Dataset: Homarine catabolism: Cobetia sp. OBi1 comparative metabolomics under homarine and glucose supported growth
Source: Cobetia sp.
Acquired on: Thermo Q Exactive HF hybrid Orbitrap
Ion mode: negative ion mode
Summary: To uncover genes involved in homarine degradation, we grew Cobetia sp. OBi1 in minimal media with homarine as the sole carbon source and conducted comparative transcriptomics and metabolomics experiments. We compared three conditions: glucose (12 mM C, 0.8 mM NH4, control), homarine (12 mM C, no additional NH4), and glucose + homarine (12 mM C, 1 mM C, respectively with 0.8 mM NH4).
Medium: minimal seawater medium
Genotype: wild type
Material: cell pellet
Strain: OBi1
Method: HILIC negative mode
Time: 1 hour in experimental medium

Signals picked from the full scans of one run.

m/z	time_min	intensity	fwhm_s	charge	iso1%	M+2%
170.027	0.30	3.0e4	28	-	-	-
142.050	0.34	3.4e4	24	-	-	-
90.009	0.35	4.3e4	13	-	-	-
120.056	0.39	2.8e5	5	-	-	-
145.051	0.39	2.6e5	5	-	-	-
133.051	0.39	2.1e5	5	-	-	-
121.051	0.39	2.1e5	5	-	-	-
105.045	0.39	2.1e5	6	-	-	-
136.051	0.39	2.0e5	5	-	-	-
148.051	0.39	1.8e5	6	-	-	-
163.062	0.39	1.8e5	6	-	-	-
131.035	0.39	1.7e5	5	-	-	-
159.067	0.39	1.6e5	4	-	-	-
157.051	0.39	1.5e5	4	-	-	-
122.035	0.39	1.4e5	5	-	-	-
175.062	0.39	1.0e5	4	-	-	-
172.062	0.39	9.9e4	7	-	-	-
173.083	0.39	8.3e4	8	-	-	-
108.019	0.39	8.0e4	3	-	-	-
116.024	0.39	7.5e4	5	-	-	-
134.071	0.39	7.5e4	12	-	-	-
119.060	0.39	5.6e4	17	-	-	-
190.073	0.39	4.4e4	12	-	-	-
125.899	0.39	4.0e4	16	-	-	-
165.040	0.39	3.5e4	15	-	-	-
152.046	0.39	2.9e4	7	-	-	-
130.040	0.40	2.4e5	5	-	-	-
118.040	0.40	1.6e5	5	-	-	-
186.078	0.40	1.5e5	4	-	-	-
171.067	0.40	1.5e5	5	-	-	-
147.067	0.40	1.3e5	5	-	-	-
144.056	0.40	9.2e4	6	-	-	-
146.071	0.40	8.8e4	5	-	-	-
198.078	0.40	8.6e4	7	-	-	-
162.066	0.40	8.2e4	5	-	-	-
189.077	0.40	8.1e4	6	-	-	-
89.013	0.40	7.6e4	8	-	-	-
160.051	0.40	6.2e4	13	-	-	-
161.082	0.40	6.1e4	5	-	-	-
174.078	0.40	5.3e4	10	-	-	-
187.062	0.40	5.1e4	6	-	-	-
183.067	0.40	4.0e4	12	-	-	-
185.082	0.40	4.0e4	36	-	-	-
148.062	0.40	3.4e4	9	-	-	-
151.039	0.40	2.9e4	14	-	-	-
227.159	0.42	3.2e4	10	-	-	-
139.975	0.44	3.4e4	10	-	-	-
241.217	0.46	3.2e4	7	-	-	-
110.024	0.47	5.6e4	33	-	-	-
85.040	0.47	3.1e4	28	-	-	-
161.046	0.49	4.7e4	15	-	-	-
61.001	0.51	2.2e5	7	-	-	-
117.091	0.52	5.8e4	100	-	-	-
131.035	0.54	1.7e5	4	-	-	-
186.078	0.54	1.1e5	4	-	-	-
116.024	0.54	9.8e4	8	-	-	-
121.040	0.54	8.2e4	8	-	-	-
173.046	0.54	4.8e4	30	-	-	-
234.932	0.54	4.1e4	23	-	-	-
135.055	0.54	4.0e4	23	-	-	-
196.062	0.54	3.3e4	10	-	-	-
125.023	0.54	3.2e4	24	-	-	-
140.993	0.56	9.3e4	28	-	-	-
257.239	0.56	3.6e4	21	-	-	-
157.086	0.56	2.9e4	11	-	-	-
227.152	0.57	3.5e4	4	-	-	-
156.943	0.59	3.4e4	16	-	-	-
113.060	0.61	2.9e4	13	-	-	-
248.582	0.62	3.0e4	14	-	-	-
227.149	0.64	3.6e4	5	-	-	-
157.086	0.66	2.9e4	24	-	-	-
61.027	0.68	4.9e4	20	-	-	-
326.188	0.68	2.9e4	25	-	-	-
236.953	0.69	3.1e4	21	-	-	-
149.046	0.71	4.6e4	11	-	-	-
76.987	0.73	1.0e5	7	-	-	-
276.932	0.74	3.2e4	39	-	-	-
120.056	0.76	2.6e5	10	-	-	-
131.035	0.76	1.4e5	8	-	-	-
171.067	0.76	1.3e5	7	-	-	-
121.051	0.76	1.3e5	10	-	-	-
159.067	0.76	1.3e5	7	-	-	-
133.051	0.76	1.2e5	8	-	-	-
157.051	0.76	1.2e5	10	-	-	-
122.035	0.76	7.7e4	19	-	-	-
175.062	0.76	6.7e4	11	-	-	-
134.071	0.76	4.4e4	21	-	-	-
119.060	0.76	4.1e4	12	-	-	-
146.035	0.76	3.9e4	14	-	-	-
200.093	0.76	3.7e4	10	-	-	-
160.051	0.76	3.5e4	9	-	-	-
143.070	0.76	3.2e4	33	-	-	-
164.082	0.76	3.1e4	12	-	-	-
165.077	0.76	2.9e4	5	-	-	-
61.036	0.78	4.8e4	24	-	-	-
162.959	0.80	4.0e4	13	-	-	-
61.027	0.85	5.0e4	4	-	-	-
125.899	0.86	4.4e4	11	-	-	-
109.941	0.86	3.8e4	51	-	-	-
227.140	0.86	3.4e4	21	-	-	-
336.327	1.02	1.1e5	135	-	-	-
61.998	1.02	9.2e4	28	-	-	-
93.020	1.04	3.1e4	13	-	-	-
414.876	1.04	2.9e4	20	-	-	-
116.933	1.05	2.3e5	79	-	-	-
212.133	1.05	5.6e4	31	-	-	-
147.066	1.07	1.1e5	4	-	-	-
212.131	1.09	6.4e4	14	-	-	-
61.027	1.09	5.1e4	27	-	-	-
146.097	1.09	3.3e4	16	-	-	-
206.046	1.10	3.7e4	67	-	-	-
285.271	1.10	3.0e4	20	-	-	-
227.132	1.12	5.0e4	15	-	-	-
66.008	1.14	1.6e5	6	-	-	-
94.997	1.14	3.4e4	81	-	-	-
474.286	1.14	3.0e4	27	-	-	-
336.898	1.16	6.9e4	61	-	-	-
170.081	1.16	3.1e4	10	-	-	-
187.062	1.17	5.6e4	20	-	-	-
292.891	1.17	5.6e4	26	-	-	-
156.943	1.17	3.7e4	34	-	-	-
138.030	1.17	3.7e4	20	-	-	-
140.993	1.19	9.0e4	39	-	-	-
99.044	1.21	4.2e4	33	-	-	-
213.186	1.21	3.4e4	34	-	-	-
95.060	1.21	2.9e4	7	-	-	-
76.987	1.22	1.9e5	17	-	-	-
76.003	1.22	8.0e4	12	-	-	-
337.331	1.22	3.0e4	37	-	-	-
81.045	1.26	2.3e5	18	-	-	-
98.035	1.26	5.0e4	22	-	-	-
85.040	1.26	4.3e4	22	-	-	-
137.046	1.26	4.1e4	10	-	-	-
152.046	1.26	4.1e4	28	-	-	-
179.056	1.26	3.6e4	10	-	-	-
95.984	1.28	3.7e4	6	-	-	-
130.040	1.29	2.8e5	15	-	-	-
118.040	1.29	2.2e5	14	-	-	-
131.035	1.29	2.1e5	8	-	-	-
157.051	1.29	1.9e5	8	-	-	-
171.067	1.29	1.8e5	6	-	-	-
186.078	1.29	1.7e5	5	-	-	-
90.009	1.29	1.2e5	8	-	-	-
172.062	1.29	1.1e5	8	-	-	-
144.056	1.29	1.0e5	6	-	-	-
189.077	1.29	8.5e4	14	-	-	-
162.078	1.29	8.2e4	16	-	-	-
89.013	1.29	6.8e4	5	-	-	-
160.062	1.29	6.6e4	8	-	-	-
119.060	1.29	6.2e4	6	-	-	-
183.067	1.29	6.0e4	11	-	-	-
210.078	1.29	5.6e4	27	-	-	-
104.024	1.29	5.4e4	17	-	-	-
94.040	1.29	4.8e4	16	-	-	-
133.040	1.29	4.5e4	12	-	-	-
216.089	1.29	4.5e4	17	-	-	-
196.062	1.29	4.5e4	11	-	-	-
173.046	1.29	4.2e4	6	-	-	-
92.032	1.29	4.2e4	8	-	-	-
146.035	1.29	4.1e4	21	-	-	-
201.078	1.29	4.1e4	14	-	-	-
204.088	1.29	3.9e4	14	-	-	-
184.062	1.29	3.8e4	20	-	-	-
134.059	1.29	3.7e4	6	-	-	-
139.974	1.29	3.6e4	14	-	-	-
135.030	1.29	3.3e4	12	-	-	-
123.019	1.29	3.3e4	17	-	-	-
122.071	1.29	3.2e4	12	-	-	-
134.972	1.29	3.1e4	10	-	-	-
243.100	1.29	3.0e4	11	-	-	-
133.051	1.33	2.9e5	14	-	-	-
121.051	1.33	2.7e5	15	-	-	-
148.051	1.33	2.1e5	15	-	-	-
136.051	1.33	2.1e5	23	-	-	-
124.050	1.33	2.0e5	16	-	-	-
163.062	1.33	2.0e5	17	-	-	-
147.067	1.33	1.9e5	15	-	-	-
122.035	1.33	1.6e5	17	-	-	-
138.066	1.33	1.4e5	10	-	-	-
175.062	1.33	1.1e5	7	-	-	-
108.019	1.33	1.0e5	17	-	-	-
101.023	1.33	1.0e5	22	-	-	-
116.024	1.33	1.0e5	14	-	-	-
121.040	1.33	9.6e4	18	-	-	-
69.008	1.33	9.6e4	28	-	-	-
162.066	1.33	9.4e4	10	-	-	-
135.067	1.33	9.2e4	6	-	-	-
161.082	1.33	8.1e4	18	-	-	-
202.073	1.33	7.1e4	8	-	-	-
174.078	1.33	5.1e4	8	-	-	-
133.059	1.33	4.8e4	6	-	-	-
148.062	1.33	4.8e4	8	-	-	-
164.082	1.33	4.7e4	14	-	-	-
200.094	1.33	4.6e4	18	-	-	-
191.093	1.33	3.7e4	18	-	-	-
188.057	1.33	3.5e4	16	-	-	-
745.502	1.36	2.8e5	5	1	42	-
93.033	1.36	2.8e5	14	-	-	-
759.517	1.36	2.3e5	6	1	44	-
747.517	1.36	9.9e4	6	-	-	-
442.242	1.36	7.3e4	7	-	-	-
227.127	1.36	4.4e4	23	-	-	-
474.286	1.36	3.4e4	32	-	-	-
773.533	1.38	2.1e5	6	1	51	-
96.008	1.38	9.1e4	17	-	-	-
309.280	1.40	5.3e4	5	-	-	-
449.249	1.40	4.2e4	7	-	-	-
94.962	1.40	3.8e4	32	-	-	-
317.139	1.40	3.8e4	7	-	-	-
285.271	1.40	3.4e4	13	-	-	-
185.010	1.40	3.2e4	10	-	-	-
129.018	1.40	3.1e4	11	-	-	-
61.001	1.41	1.4e5	8	-	-	-
265.148	1.41	6.5e4	11	-	-	-
143.034	1.41	2.9e4	58	-	-	-
714.508	1.43	2.2e5	8	1	40	-
297.153	1.43	1.8e5	9	1	18	-
728.523	1.43	1.8e5	7	1	48	-
105.045	1.45	3.0e5	4	-	-	-
92.024	1.45	2.9e5	5	-	-	-
130.040	1.45	2.5e5	4	-	-	-
121.051	1.45	2.0e5	8	-	-	-
157.051	1.45	1.9e5	4	-	-	-
118.040	1.45	1.8e5	4	-	-	-
134.035	1.45	1.8e5	5	-	-	-
147.067	1.45	1.6e5	5	-	-	-
688.492	1.45	1.6e5	7	1	53	-
95.024	1.45	1.6e5	8	-	-	-
159.067	1.45	1.5e5	5	-	-	-
96.056	1.45	1.2e5	7	-	-	-
307.228	1.45	1.0e5	10	1	26	-
702.508	1.45	8.0e4	7	1	37	-
160.051	1.45	7.4e4	5	-	-	-
239.067	1.45	6.2e4	6	-	-	-
119.024	1.45	6.0e4	13	-	-	-
110.043	1.45	5.2e4	36	-	-	-
742.540	1.45	5.1e4	11	-	-	-
269.249	1.45	4.6e4	15	-	-	-
687.476	1.45	4.3e4	5	-	-	-
127.050	1.45	4.0e4	48	-	-	-
420.744	1.46	1.9e5	9	2	45	-
433.752	1.46	1.5e5	7	2	70	-
697.291	1.46	1.2e5	5	1	43	-
165.040	1.46	1.1e5	7	-	-	-
716.522	1.46	8.0e4	6	-	-	-
447.135	1.46	7.4e4	10	-	-	-
868.510	1.46	7.0e4	9	-	-	-
239.060	1.46	5.1e4	13	-	-	-
447.767	1.46	4.4e4	6	-	-	-
84.027	1.46	3.9e4	24	-	-	-
132.867	1.46	3.6e4	35	-	-	-
227.201	1.48	1.5e5	16	-	-	-
427.751	1.48	1.0e5	10	2	67	-
248.582	1.48	8.3e4	14	-	-	-
440.759	1.48	7.4e4	9	-	-	-
842.494	1.48	7.4e4	9	-	-	-
61.005	1.48	4.2e4	13	-	-	-
313.079	1.48	3.9e4	7	-	-	-
856.511	1.48	3.6e4	5	-	-	-
112.003	1.48	3.2e4	27	-	-	-
255.088	1.48	3.0e4	9	-	-	-
168.989	1.50	6.7e4	6	-	-	-
61.027	1.50	6.2e4	13	-	-	-
236.096	1.50	5.3e4	4	-	-	-
309.171	1.50	4.2e4	10	-	-	-
146.096	1.50	3.8e4	26	-	-	-
371.077	1.50	3.7e4	6	-	-	-
693.478	1.50	3.4e4	12	-	-	-
221.154	1.51	1.1e5	94	-	-	-
241.144	1.51	1.0e5	8	-	-	-
197.154	1.51	9.3e4	6	-	-	-
239.129	1.51	5.3e4	8	-	-	-
277.181	1.51	5.0e4	5	-	-	-
213.186	1.51	4.2e4	12	-	-	-
172.007	1.51	4.1e4	19	-	-	-
107.933	1.51	3.1e4	79	-	-	-
241.072	1.53	9.8e4	8	-	-	-
401.088	1.53	6.3e4	8	-	-	-
236.105	1.53	4.5e4	9	-	-	-
201.149	1.53	4.2e4	8	-	-	-
700.488	1.53	3.6e4	16	-	-	-
241.181	1.53	3.6e4	10	-	-	-
227.057	1.53	3.5e4	20	-	-	-
269.140	1.53	3.1e4	6	-	-	-
185.154	1.55	2.2e5	7	1	14	-
271.228	1.55	4.5e4	8	-	-	-
241.217	1.55	4.4e4	26	-	-	-
209.154	1.55	4.2e4	11	-	-	-
242.052	1.55	3.4e4	32	-	-	-
94.962	1.55	3.2e4	34	-	-	-
63.961	1.55	3.0e4	11	-	-	-
118.991	1.56	1.1e5	5	-	-	-
227.122	1.56	4.5e4	22	-	-	-
305.082	1.56	3.4e4	23	-	-	-
159.067	1.58	2.3e5	6	-	-	-
148.051	1.58	2.2e5	4	-	-	-
147.067	1.58	2.2e5	8	-	-	-
186.078	1.58	1.9e5	7	-	-	-
150.066	1.58	1.6e5	5	-	-	-
187.133	1.58	1.5e5	8	-	-	-
173.082	1.58	1.4e5	8	-	-	-
108.056	1.58	1.2e5	35	-	-	-
172.062	1.58	1.2e5	8	-	-	-
198.078	1.58	1.1e5	8	-	-	-
213.149	1.58	1.1e5	8	-	-	-
93.008	1.58	1.1e5	7	-	-	-
89.013	1.58	1.0e5	8	-	-	-
146.071	1.58	9.5e4	8	-	-	-
253.144	1.58	9.4e4	7	-	-	-
119.060	1.58	8.6e4	7	-	-	-
200.094	1.58	7.7e4	9	-	-	-
187.062	1.58	7.5e4	7	-	-	-
183.138	1.58	6.9e4	7	-	-	-
161.046	1.58	6.8e4	7	-	-	-
216.089	1.58	6.3e4	7	-	-	-
243.197	1.58	5.1e4	6	-	-	-
201.078	1.58	4.3e4	7	-	-	-
173.046	1.58	4.1e4	16	-	-	-
142.040	1.58	3.6e4	12	-	-	-
227.165	1.58	2.9e4	5	-	-	-
173.118	1.60	2.8e5	7	-	-	-
229.144	1.60	5.2e4	9	-	-	-
285.207	1.60	3.6e4	8	-	-	-
215.128	1.60	3.1e4	4	-	-	-
169.123	1.62	4.4e4	9	-	-	-
211.133	1.62	3.3e4	12	-	-	-
63.991	1.62	3.1e4	28	-	-	-
68.013	1.63	2.9e5	7	-	-	-
163.062	1.63	2.5e5	8	-	-	-
82.029	1.63	2.5e5	5	-	-	-
110.035	1.63	2.5e5	4	-	-	-
136.051	1.63	2.2e5	8	-	-	-
122.035	1.63	2.0e5	6	-	-	-
123.055	1.63	1.9e5	8	-	-	-
66.008	1.63	1.9e5	6	-	-	-
138.066	1.63	1.4e5	8	-	-	-
76.987	1.63	1.3e5	12	-	-	-
175.062	1.63	1.2e5	7	-	-	-
177.077	1.63	1.1e5	6	-	-	-
108.019	1.63	1.1e5	8	-	-	-
134.071	1.63	1.0e5	8	-	-	-
65.997	1.63	9.6e4	18	-	-	-
149.046	1.63	7.8e4	5	-	-	-
104.024	1.63	7.0e4	4	-	-	-
123.066	1.63	7.0e4	7	-	-	-
190.073	1.63	6.5e4	7	-	-	-
107.037	1.63	6.2e4	8	-	-	-
135.055	1.63	6.0e4	14	-	-	-
165.077	1.63	5.7e4	6	-	-	-
160.051	1.63	5.4e4	13	-	-	-
229.180	1.63	5.0e4	9	-	-	-
84.027	1.63	4.9e4	6	-	-	-
93.020	1.63	3.5e4	10	-	-	-
107.024	1.65	1.2e5	4	-	-	-
84.019	1.65	5.7e4	11	-	-	-
199.133	1.65	5.5e4	14	-	-	-
221.082	1.65	4.8e4	9	-	-	-
177.091	1.65	4.8e4	8	-	-	-
155.107	1.65	4.7e4	8	-	-	-
85.040	1.65	3.8e4	15	-	-	-
227.129	1.65	3.7e4	16	-	-	-
183.004	1.67	1.5e5	7	-	-	-
201.113	1.68	1.2e5	7	-	-	-
159.102	1.68	9.8e4	7	-	-	-
99.925	1.70	3.5e4	37	-	-	-
61.998	1.72	1.3e5	24	-	-	-
234.932	1.72	3.2e4	22	-	-	-
213.022	1.74	5.8e4	5	-	-	-
141.091	1.74	5.1e4	13	-	-	-
227.118	1.74	4.6e4	15	-	-	-
185.118	1.75	1.2e5	9	-	-	-
165.040	1.75	9.3e4	8	-	-	-
112.039	1.75	3.1e4	25	-	-	-
61.004	1.77	4.6e4	28	-	-	-
227.107	1.79	8.1e4	13	-	-	-
89.042	1.81	7.3e4	7	-	-	-
145.086	1.82	1.3e5	7	-	-	-
127.075	1.86	5.1e4	14	-	-	-
257.239	1.86	3.3e4	12	-	-	-
213.040	1.86	3.0e4	7	-	-	-
171.102	1.90	2.5e5	17	-	-	-
129.055	1.90	1.7e5	14	-	-	-
179.034	1.90	1.3e5	5	-	-	-
381.089	1.90	8.0e4	8	-	-	-
383.096	1.91	1.1e5	8	-	-	-
163.039	1.93	2.0e5	6	-	-	-
61.017	1.93	1.5e5	9	-	-	-
148.112	1.93	1.4e5	22	-	-	-
187.133	1.93	8.8e4	12	-	-	-
61.036	1.93	7.5e4	12	-	-	-
170.027	1.93	5.9e4	12	-	-	-
212.237	1.93	5.3e4	9	-	-	-
155.070	1.93	4.3e4	8	-	-	-
227.057	1.93	3.4e4	10	-	-	-
152.034	1.93	3.4e4	17	-	-	-
241.072	1.93	3.1e4	14	-	-	-
133.051	1.95	2.9e5	5	-	-	-
121.051	1.95	2.6e5	5	-	-	-
131.035	1.95	2.5e5	6	-	-	-
118.040	1.95	2.4e5	6	-	-	-
